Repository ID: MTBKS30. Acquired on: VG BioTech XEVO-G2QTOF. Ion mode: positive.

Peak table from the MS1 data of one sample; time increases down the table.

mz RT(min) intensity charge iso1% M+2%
151.075 5.43 5.1e2 - - -
459.307 5.43 3.6e2 - - -
751.306 5.43 3.3e2 - - -
1006.543 5.43 2.5e2 - - -
987.501 5.43 2.4e2 - - -
1071.535 5.43 2.3e2 - - -
997.364 5.43 1.8e2 - - -
167.066 5.43 1.8e2 - - -
421.245 5.43 1.6e2 - - -
1152.480 5.46 6.7e2 2 96 -
1071.494 5.46 6.1e2 - - -
1453.587 5.46 6.1e2 - - -
125.061 5.46 3.9e2 - - -
1461.594 5.46 3.7e2 - - -
935.404 5.46 3.5e2 - - -
1444.566 5.46 2.4e2 - - -
1154.478 5.46 2.4e2 - - -
1153.448 5.46 2.4e2 - - -
441.262 5.46 2.2e2 - - -
1024.558 5.46 1.9e2 - - -
318.181 5.46 1.8e2 - - -
1069.491 5.51 7.4e2 - - -
1192.479 5.51 5.1e2 - - -
151.079 5.51 4.3e2 - - -
1068.494 5.51 3.8e2 - - -
587.229 5.51 2.2e2 - - -
1454.075 5.51 2.0e2 - - -
1202.946 5.54 6.7e2 - - -
95.085 5.54 3.1e2 - - -
125.057 5.54 2.4e2 - - -
769.306 5.54 1.3e2 - - -
124.084 5.56 4.0e2 - - -
639.188 5.56 3.7e2 - - -
431.211 5.56 3.6e2 - - -
861.374 5.56 2.7e2 - - -
109.066 5.56 1.9e2 - - -
505.289 5.56 1.4e2 - - -
618.260 5.59 5.8e2 - - -
470.255 5.59 5.7e2 - - -
626.259 5.59 3.9e2 - - -
1071.512 5.64 8.3e2 - - -
594.241 5.64 7.0e2 - - -
643.265 5.64 5.4e2 - - -
201.168 5.64 3.0e2 - - -
158.963 5.64 2.1e2 - - -
719.329 5.65 7.8e2 - - -
267.174 5.65 5.2e2 - - -
455.269 5.65 4.9e2 - - -
489.270 5.65 2.6e2 - - -
311.196 5.65 1.7e2 - - -
127.039 5.67 7.6e2 - - -
471.264 5.67 6.8e2 - - -
571.188 5.67 5.8e2 - - -
111.020 5.67 4.9e2 - - -
273.222 5.67 3.7e2 - - -
485.324 5.67 2.3e2 - - -
483.226 5.67 2.0e2 - - -
633.328 5.67 1.8e2 - - -
153.131 5.67 1.3e2 - - -
281.153 5.69 6.3e2 - - -
625.262 5.69 5.0e2 - - -
169.051 5.69 4.6e2 - - -
365.140 5.69 2.6e2 - - -
126.102 5.69 1.3e2 - - -
255.210 5.71 8.3e2 - - -
671.351 5.71 4.3e2 - - -
1103.513 5.71 2.8e2 - - -
533.326 5.71 2.2e2 - - -
993.537 5.71 1.7e2 - - -
991.556 5.73 6.6e2 - - -
299.172 5.73 4.9e2 - - -
1352.632 5.78 7.7e2 - - -
534.215 5.78 4.5e2 - - -
955.522 5.78 4.5e2 - - -
1075.508 5.78 3.7e2 - - -
919.499 5.78 3.1e2 - - -
590.289 5.78 2.7e2 - - -
1069.475 5.78 2.1e2 1 83 -
570.244 5.80 6.8e2 - - -
513.203 5.80 5.7e2 - - -
956.522 5.80 5.1e2 - - -
107.085 5.80 4.5e2 - - -
602.259 5.83 7.0e2 - - -
937.503 5.83 6.8e2 1 39 -
707.350 5.83 3.5e2 - - -
1452.561 5.83 3.0e2 - - -
109.065 5.83 2.4e2 - - -
901.484 5.83 2.4e2 - - -
432.229 5.83 2.2e2 - - -
442.320 5.83 1.9e2 - - -
624.203 5.83 1.8e2 - - -
630.292 5.86 4.5e2 - - -
623.191 5.86 4.5e2 - - -
471.250 5.86 2.1e2 - - -
533.337 5.86 1.7e2 - - -
1453.538 5.86 1.5e2 - - -
604.253 5.90 1.6e2 - - -
472.273 5.93 4.0e2 - - -
733.392 5.93 3.0e2 - - -
285.189 5.93 1.5e2 - - -
485.262 5.95 4.3e2 - - -
623.182 5.95 4.1e2 - - -
551.216 5.95 2.2e2 - - -
267.172 5.97 4.3e2 - - -
459.314 5.97 3.3e2 - - -
523.207 5.97 2.4e2 - - -
468.234 5.97 1.8e2 - - -
502.270 5.98 5.1e2 - - -
503.290 5.98 4.1e2 - - -
583.218 5.98 3.4e2 - - -
219.176 5.98 3.2e2 - - -
442.296 5.98 1.7e2 - - -
1087.484 6.01 8.4e2 1 79 -
991.541 6.01 4.7e2 - - -
707.365 6.01 2.6e2 - - -
440.284 6.01 1.7e2 - - -
169.977 6.01 1.6e2 - - -
263.143 6.03 7.4e2 - - -
171.085 6.03 5.6e2 - - -
989.511 6.03 5.3e2 - - -
1027.512 6.03 4.7e2 - - -
126.100 6.03 1.8e2 - - -
231.050 6.03 1.4e2 - - -
782.356 6.06 6.2e2 - - -
151.110 6.06 4.8e2 - - -
1022.545 6.06 4.2e2 - - -
971.501 6.06 3.7e2 - - -
263.141 6.06 3.5e2 - - -
292.105 6.06 2.8e2 - - -
135.114 6.06 2.2e2 - - -
543.213 6.06 2.2e2 - - -
217.125 6.06 1.9e2 - - -
542.249 6.06 1.5e2 - - -
543.276 6.08 5.5e2 - - -
133.101 6.08 5.0e2 - - -
533.222 6.08 3.6e2 - - -
155.071 6.08 3.6e2 - - -
546.294 6.08 2.7e2 - - -
147.117 6.08 2.5e2 - - -
1027.476 6.08 2.5e2 - - -
546.315 6.08 2.3e2 - - -
547.308 6.08 2.1e2 - - -
130.049 6.11 1.6e2 - - -
186.958 6.11 1.5e2 - - -
201.162 6.14 5.8e2 - - -
525.220 6.14 4.2e2 - - -
470.252 6.14 3.4e2 - - -
565.219 6.14 1.9e2 - - -
110.020 6.14 1.5e2 - - -
487.270 6.15 7.9e2 - - -
532.314 6.15 4.4e2 - - -
989.531 6.15 4.4e2 1 77 -
184.983 6.15 1.6e2 - - -
441.306 6.16 4.3e2 - - -
489.287 6.16 1.7e2 - - -
309.195 6.16 1.7e2 - - -
541.201 6.16 1.6e2 - - -
505.224 6.17 5.1e2 - - -
1053.486 6.17 3.1e2 - - -
503.265 6.17 2.6e2 - - -
483.337 6.17 2.5e2 - - -
237.183 6.17 2.3e2 - - -
625.251 6.17 2.3e2 - - -
415.225 6.17 1.7e2 - - -
109.101 6.17 1.5e2 - - -
468.252 6.19 2.8e2 - - -
219.175 6.19 2.8e2 - - -
431.210 6.19 2.4e2 - - -
1053.462 6.19 1.7e2 - - -
503.249 6.19 1.5e2 - - -
423.289 6.21 5.0e2 - - -
483.224 6.21 2.7e2 - - -
269.188 6.21 2.6e2 - - -
169.974 6.21 2.4e2 - - -
537.225 6.21 1.9e2 - - -
1071.488 6.22 4.9e2 - - -
689.354 6.22 2.8e2 - - -
501.247 6.22 2.6e2 - - -
472.268 6.22 2.5e2 - - -
517.242 6.22 2.4e2 - - -
552.218 6.22 2.1e2 - - -
1056.520 6.22 1.7e2 - - -
1054.485 6.22 1.3e2 - - -
472.277 6.23 6.3e2 - - -
1055.499 6.23 5.9e2 1 50 63
533.224 6.23 5.9e2 - - -
1039.512 6.23 5.4e2 - - -
1041.513 6.23 4.4e2 - - -
301.186 6.23 4.1e2 - - -
265.156 6.23 3.6e2 - - -
365.144 6.23 3.0e2 - - -
533.203 6.23 2.7e2 - - -
587.269 6.23 2.5e2 - - -
1055.531 6.23 1.8e2 - - -
483.330 6.23 1.7e2 - - -
111.521 6.23 1.7e2 - - -
379.325 6.23 1.7e2 - - -
1023.493 6.23 1.6e2 - - -
433.233 6.28 4.3e2 1 30 -
1082.753 6.28 1.9e2 - - -
515.203 6.28 1.7e2 - - -
135.116 6.28 1.7e2 - - -
265.167 6.28 1.6e2 - - -
489.269 6.29 4.5e2 - - -
417.244 6.29 4.3e2 - - -
205.195 6.29 4.0e2 - - -
269.225 6.29 3.8e2 - - -
504.285 6.29 3.3e2 1 35 -
287.238 6.29 3.2e2 - - -
607.188 6.29 2.7e2 - - -
153.130 6.29 2.1e2 - - -
1037.464 6.29 2.0e2 - - -
525.211 6.29 4.7e2 - - -
547.201 6.29 2.8e2 1 47 -
231.049 6.29 2.5e2 - - -
268.177 6.29 2.2e2 - - -
241.218 6.30 8.3e2 - - -
527.220 6.30 3.4e2 - - -
130.007 6.30 2.5e2 - - -
127.038 6.30 1.7e2 - - -
642.252 6.30 1.4e2 - - -
204.183 6.30 1.4e2 - - -
708.369 6.31 8.3e2 1 21 -
505.190 6.31 5.7e2 - - -
223.207 6.31 2.9e2 - - -
221.191 6.31 2.8e2 - - -
113.095 6.31 2.3e2 - - -
565.196 6.31 2.2e2 - - -
533.214 6.31 1.8e2 - - -
486.274 6.31 1.4e2 - - -
531.207 6.31 2.7e2 - - -
363.132 6.31 2.2e2 - - -
109.102 6.31 1.8e2 - - -
423.266 6.31 1.8e2 - - -
409.311 6.31 1.8e2 - - -
560.307 6.32 2.6e2 - - -
584.237 6.32 2.3e2 - - -
529.178 6.32 1.9e2 - - -
163.038 6.32 1.8e2 - - -
201.166 6.32 1.7e2 - - -
123.117 6.32 1.6e2 - - -
147.078 6.32 1.4e2 - - -
527.233 6.32 3.9e2 - - -
90.506 6.32 2.5e2 - - -
379.120 6.32 1.8e2 - - -
219.179 6.32 1.7e2 - - -
485.260 6.33 2.5e2 - - -
467.247 6.33 4.3e2 - - -
421.235 6.33 3.0e2 - - -
235.168 6.33 1.5e2 - - -
454.262 6.34 5.3e2 - - -
600.289 6.34 4.4e2 1 55 -
286.198 6.34 2.5e2 - - -
751.430 6.34 2.4e2 - - -
133.102 6.34 2.0e2 - - -
426.273 6.34 2.0e2 - - -
130.964 6.34 1.7e2 - - -
424.283 6.34 1.6e2 - - -
171.094 6.34 1.4e2 - - -
1015.507 6.35 5.9e2 - - -
151.076 6.35 1.9e2 - - -
528.238 6.35 1.8e2 - - -
277.215 6.35 1.7e2 - - -
485.244 6.36 2.7e2 - - -
499.326 6.36 2.4e2 - - -
487.277 6.36 1.9e2 - - -
959.558 6.36 1.5e2 - - -
543.238 6.36 1.5e2 - - -
113.017 6.36 1.4e2 - - -
534.350 6.37 7.5e2 1 35 -
669.274 6.37 3.9e2 - - -
975.549 6.37 3.8e2 - - -
567.222 6.37 2.5e2 - - -
155.085 6.37 2.3e2 - - -
513.258 6.37 1.8e2 - - -
249.166 6.37 1.8e2 - - -
503.253 6.37 1.8e2 - - -
169.974 6.37 1.3e2 - - -
470.268 6.41 5.7e2 - - -
526.227 6.41 4.9e2 - - -
530.310 6.41 4.7e2 - - -
1013.505 6.41 3.9e2 - - -
184.985 6.41 2.9e2 - - -
957.533 6.41 2.6e2 - - -
487.259 6.41 1.8e2 - - -
139.989 6.41 1.7e2 - - -
269.189 6.43 6.9e2 - - -
990.565 6.43 5.8e2 - - -
533.212 6.43 2.3e2 - - -
205.197 6.43 1.7e2 - - -
281.160 6.43 1.5e2 - - -
525.212 6.44 5.4e2 - - -
532.339 6.44 5.0e2 - - -
170.088 6.44 3.5e2 - - -
406.289 6.44 3.1e2 - - -
417.233 6.44 2.0e2 - - -
149.132 6.44 1.4e2 - - -
255.209 6.46 6.7e2 - - -
393.316 6.46 5.8e2 - - -
273.224 6.46 5.2e2 - - -
838.433 6.46 2.0e2 - - -
158.962 6.47 5.9e2 - - -
442.297 6.47 5.2e2 - - -
520.288 6.47 1.7e2 - - -
130.048 6.47 1.6e2 - - -
548.324 6.47 1.6e2 - - -
407.294 6.47 4.3e2 - - -
153.128 6.47 3.1e2 - - -
449.238 6.47 2.6e2 - - -
387.268 6.47 2.1e2 - - -
130.007 6.47 1.9e2 - - -
299.163 6.47 1.7e2 - - -
135.119 6.47 1.5e2 - - -
701.337 6.47 1.5e2 - - -
709.383 6.49 5.9e2 1 43 -
235.170 6.49 2.1e2 - - -
691.365 6.49 5.8e2 - - -
457.296 6.49 4.5e2 - - -
705.355 6.49 3.9e2 - - -
443.319 6.49 3.8e2 - - -
485.252 6.49 2.6e2 - - -
643.390 6.49 1.7e2 - - -
527.229 6.50 3.6e2 - - -
528.239 6.50 2.8e2 - - -
285.188 6.50 2.7e2 - - -
269.185 6.50 2.5e2 - - -
110.020 6.50 2.1e2 - - -
992.571 6.50 2.0e2 - - -
294.190 6.54 6.1e2 - - -
171.099 6.54 5.7e2 - - -
534.341 6.54 5.5e2 - - -
527.246 6.54 5.4e2 - - -
487.276 6.54 4.4e2 - - -
418.238 6.54 3.9e2 - - -
266.168 6.54 2.8e2 - - -
999.519 6.54 2.1e2 - - -
978.561 6.54 2.0e2 - - -
485.240 6.54 1.7e2 - - -
975.585 6.54 1.5e2 - - -
488.281 6.56 3.7e2 - - -
545.259 6.56 3.5e2 - - -
263.145 6.56 2.4e2 - - -
517.333 6.56 2.0e2 - - -
186.981 6.56 2.0e2 - - -
127.037 6.56 1.7e2 - - -
472.269 6.57 8.0e2 - - -
509.235 6.57 7.5e2 - - -
467.237 6.57 4.6e2 - - -
201.167 6.57 3.0e2 - - -
111.521 6.57 2.1e2 - - -
530.310 6.57 1.7e2 - - -
158.003 6.59 3.6e2 - - -
580.294 6.59 3.5e2 - - -
516.337 6.59 2.8e2 - - -
450.233 6.59 2.3e2 - - -
661.247 6.59 2.0e2 - - -
184.982 6.59 1.8e2 - - -
149.930 6.59 1.3e2 - - -
449.229 6.60 3.6e2 - - -
546.260 6.60 1.4e2 - - -
415.225 6.60 4.0e2 - - -
440.278 6.60 3.0e2 - - -
377.169 6.60 1.7e2 - - -
130.966 6.60 1.5e2 - - -
449.220 6.61 3.3e2 - - -
449.247 6.61 2.9e2 - - -
365.148 6.61 2.7e2 - - -
188.956 6.61 2.2e2 - - -
525.244 6.61 1.5e2 - - -
465.227 6.62 4.8e2 - - -
434.249 6.62 2.3e2 - - -
293.209 6.62 2.1e2 - - -
283.610 6.62 1.6e2 - - -
334.290 6.62 1.4e2 - - -
439.265 6.62 1.3e2 - - -
439.285 6.62 7.3e2 - - -
294.196 6.62 3.0e2 - - -
365.142 6.62 2.8e2 - - -
534.338 6.62 2.2e2 - - -
465.243 6.62 2.1e2 - - -
171.140 6.62 1.8e2 - - -
186.957 6.62 1.6e2 - - -
447.213 6.63 2.0e2 - - -
253.179 6.63 1.5e2 - - -
128.952 6.63 1.4e2 - - -
507.214 6.64 8.4e2 1 24 22
268.178 6.64 3.1e2 - - -
139.988 6.64 2.5e2 - - -
973.545 6.64 1.8e2 - - -
486.286 6.68 7.3e2 - - -
112.018 6.68 5.9e2 - - -
436.258 6.68 5.5e2 - - -
533.222 6.68 4.3e2 - - -
602.315 6.68 3.6e2 - - -
184.983 6.68 3.4e2 - - -
434.233 6.68 2.5e2 - - -
90.505 6.68 2.3e2 - - -
147.120 6.68 2.2e2 - - -
201.164 6.68 1.8e2 - - -
601.226 6.68 1.7e2 - - -
